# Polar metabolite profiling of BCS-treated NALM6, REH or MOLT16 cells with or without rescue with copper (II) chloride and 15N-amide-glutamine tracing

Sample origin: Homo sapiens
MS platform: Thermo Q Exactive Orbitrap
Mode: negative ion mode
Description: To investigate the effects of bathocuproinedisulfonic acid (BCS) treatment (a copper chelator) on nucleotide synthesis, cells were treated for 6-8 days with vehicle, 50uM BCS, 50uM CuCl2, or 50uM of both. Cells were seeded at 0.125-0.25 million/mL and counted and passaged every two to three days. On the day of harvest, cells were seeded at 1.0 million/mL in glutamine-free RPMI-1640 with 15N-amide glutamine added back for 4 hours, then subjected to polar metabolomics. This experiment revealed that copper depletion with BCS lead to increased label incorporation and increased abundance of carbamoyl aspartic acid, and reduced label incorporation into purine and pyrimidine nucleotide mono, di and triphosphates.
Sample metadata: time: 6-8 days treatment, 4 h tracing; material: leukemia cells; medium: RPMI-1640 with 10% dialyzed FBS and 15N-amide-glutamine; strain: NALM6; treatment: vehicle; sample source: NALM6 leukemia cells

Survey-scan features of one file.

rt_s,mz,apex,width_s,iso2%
499,341.019,1.9e6,7,-
499,135.026,1.7e6,7,-
499,329.073,1.4e6,3,10
499,99.009,1.4e6,6,-
499,369.014,1.2e6,3,-
499,134.989,1.0e6,6,-
499,228.994,9.6e5,3,-
499,341.975,7.4e5,3,-
499,211.002,6.9e5,12,-
499,76.970,5.9e5,59,-
499,349.015,4.8e5,3,-
499,338.078,4.5e5,6,-
499,351.055,4.0e5,6,-
499,95.980,3.8e5,59,-
499,229.959,3.7e5,4,-
499,135.022,3.7e5,7,-
499,371.029,3.6e5,4,-
499,249.043,3.4e5,3,-
499,234.063,3.3e5,4,-
499,322.994,3.1e5,9,-
499,228.001,3.0e5,4,-
499,185.970,3.0e5,13,-
499,394.009,3.0e5,4,-
499,418.996,2.9e5,10,-
499,73.030,2.9e5,16,-
499,176.058,2.9e5,12,-
499,535.054,2.9e5,9,-
499,459.045,2.8e5,9,-
499,515.036,2.7e5,6,-
499,449.075,2.7e5,4,-
499,343.034,2.6e5,7,-
499,353.009,2.3e5,4,-
499,370.063,2.2e5,24,-
499,258.024,2.0e5,10,-
499,357.068,1.8e5,4,-
499,352.070,1.7e5,4,-
499,352.058,1.7e5,16,-
499,198.987,1.7e5,4,-
499,238.979,1.7e5,3,-
499,297.047,1.7e5,4,-
499,129.040,1.7e5,7,-
499,112.006,1.6e5,16,-
499,328.014,1.6e5,4,-
499,353.037,1.5e5,11,-
499,274.001,1.5e5,4,-
499,485.031,1.4e5,11,-
499,288.976,1.2e5,4,-
499,235.047,1.2e5,3,-
500,487.041,2.3e5,7,-
500,104.008,1.6e6,16,-
500,117.021,1.5e6,21,-
500,71.014,8.8e5,6,-
500,291.084,2.4e5,10,-
500,318.987,1.7e5,8,-
500,96.009,1.3e5,10,-
502,349.040,2.1e6,15,-
502,321.045,8.8e5,13,-
502,163.082,7.8e5,10,-
502,271.068,6.7e5,10,-
502,153.032,3.7e5,31,-
502,293.050,2.9e5,10,-
502,103.008,2.8e5,6,-
502,395.045,2.6e5,8,-
502,157.013,2.4e5,7,-
502,365.013,2.0e5,14,-
502,103.032,1.8e5,10,-
502,391.002,1.7e5,9,-
502,102.977,1.6e5,9,-
502,163.045,1.4e5,7,-
502,129.058,1.3e5,7,-
502,507.013,1.3e5,10,-
502,392.046,1.2e5,15,-
502,317.995,1.2e5,9,-
503,313.024,8.5e5,9,-
503,323.009,2.0e5,7,-
503,295.013,1.5e5,9,-
503,87.009,1.6e6,9,-
503,281.058,9.7e5,12,-
503,322.002,3.7e5,10,-
503,664.119,2.7e5,9,21
503,373.063,2.0e5,12,-
503,300.066,2.0e5,9,-
503,354.068,1.7e5,4,-
503,264.062,1.6e5,6,-
503,249.063,1.6e5,4,-
503,325.059,1.4e5,13,-
503,507.059,1.3e5,3,-
505,135.025,6.0e5,15,-
505,163.079,2.7e5,6,-
505,135.015,2.4e5,6,-
505,220.984,1.9e5,7,-
505,73.030,1.9e5,9,-
506,263.058,2.3e6,3,-
506,160.993,2.0e6,6,-
506,277.038,7.5e5,4,67
506,229.977,6.3e5,6,-
506,341.975,5.9e5,4,-
506,353.054,5.5e5,14,-
506,262.062,4.7e5,3,-
506,307.067,4.2e5,10,-
506,239.004,4.1e5,4,-
506,135.041,3.9e5,7,-
506,259.046,3.8e5,6,-
506,286.057,3.7e5,12,-
506,185.010,3.3e5,6,-
506,128.001,3.2e5,56,-
506,350.054,3.2e5,7,-
506,356.056,3.1e5,19,-
506,377.035,3.0e5,28,-
506,380.986,2.9e5,8,-
506,203.038,2.2e5,6,-
506,156.032,2.2e5,7,-
506,245.031,2.0e5,6,-
506,334.058,2.0e5,15,-
506,302.052,1.9e5,6,-
506,202.037,1.9e5,37,-
506,247.027,1.9e5,4,-
506,307.192,1.8e5,2,-
506,335.061,1.8e5,9,-
506,84.009,1.4e5,18,-
506,307.025,1.4e5,10,-
506,323.026,1.4e5,7,-
506,259.057,1.4e5,6,-
506,238.979,1.3e5,3,-
506,314.027,1.3e5,6,-
506,246.057,1.2e5,4,-
506,405.086,1.2e5,4,-
508,208.987,2.2e6,27,-
508,210.984,7.8e5,25,-
508,118.016,6.3e5,10,-
508,174.042,5.8e5,19,-
508,218.031,5.1e5,7,-
508,263.041,3.6e5,7,-
508,343.052,3.6e5,4,-
508,189.005,3.5e5,51,-
508,189.042,2.6e5,13,-
508,189.022,2.2e5,6,-
508,124.990,1.8e5,6,-
508,377.053,1.8e5,4,-
509,381.049,4.8e5,10,-
509,71.014,1.3e6,7,-
509,226.013,7.9e5,9,-
509,277.057,6.8e5,10,-
509,311.063,5.1e5,6,-
509,305.016,4.1e5,4,-
509,348.057,3.0e5,7,-
509,331.029,3.0e5,10,-
509,297.047,2.2e5,4,-
509,291.009,2.1e5,4,-
509,380.053,2.0e5,4,-
509,285.050,1.9e5,4,-
509,330.022,1.9e5,4,-
509,244.023,1.7e5,4,-
509,373.079,1.6e5,6,-
509,292.068,1.6e5,4,-
509,310.999,1.6e5,6,-
509,405.068,1.4e5,9,-
512,257.982,2.5e6,3,-
514,145.038,4.5e5,9,-
514,112.989,4.5e5,4,-
514,245.040,1.5e5,4,-
514,322.047,1.3e5,7,-
515,290.041,2.4e5,10,-
515,313.018,5.7e5,9,28
515,316.036,5.2e5,6,-
515,247.047,5.0e5,12,-
515,288.042,4.8e5,10,-
515,316.068,3.9e5,13,-
515,262.057,3.5e5,4,-
515,336.058,3.4e5,4,-
515,359.024,1.9e5,9,-
515,226.019,1.9e5,6,-
515,352.042,1.8e5,4,-
515,328.992,1.4e5,4,-
515,333.047,1.4e5,4,-
515,312.011,1.4e5,6,-
517,289.038,2.4e6,6,-
517,317.033,2.4e6,6,11
517,144.008,1.9e6,15,-
517,192.024,1.6e6,12,-
517,214.997,1.4e6,13,-
517,148.023,9.3e5,9,-
517,202.974,8.6e5,10,-
517,298.026,8.4e5,7,-
517,199.806,7.2e5,21,-
517,86.001,6.8e5,7,-
517,218.031,6.1e5,6,-
517,155.000,5.9e5,44,-
517,216.994,5.9e5,13,-
517,229.977,5.6e5,5,-
517,83.014,5.1e5,13,-
517,235.047,5.0e5,9,-
517,249.026,5.0e5,9,-
517,333.028,4.9e5,6,-
517,375.998,4.8e5,3,-
517,160.026,4.4e5,12,-
517,320.063,4.4e5,6,-
517,178.976,3.9e5,12,-
517,204.971,3.8e5,9,-
517,323.043,3.4e5,12,-
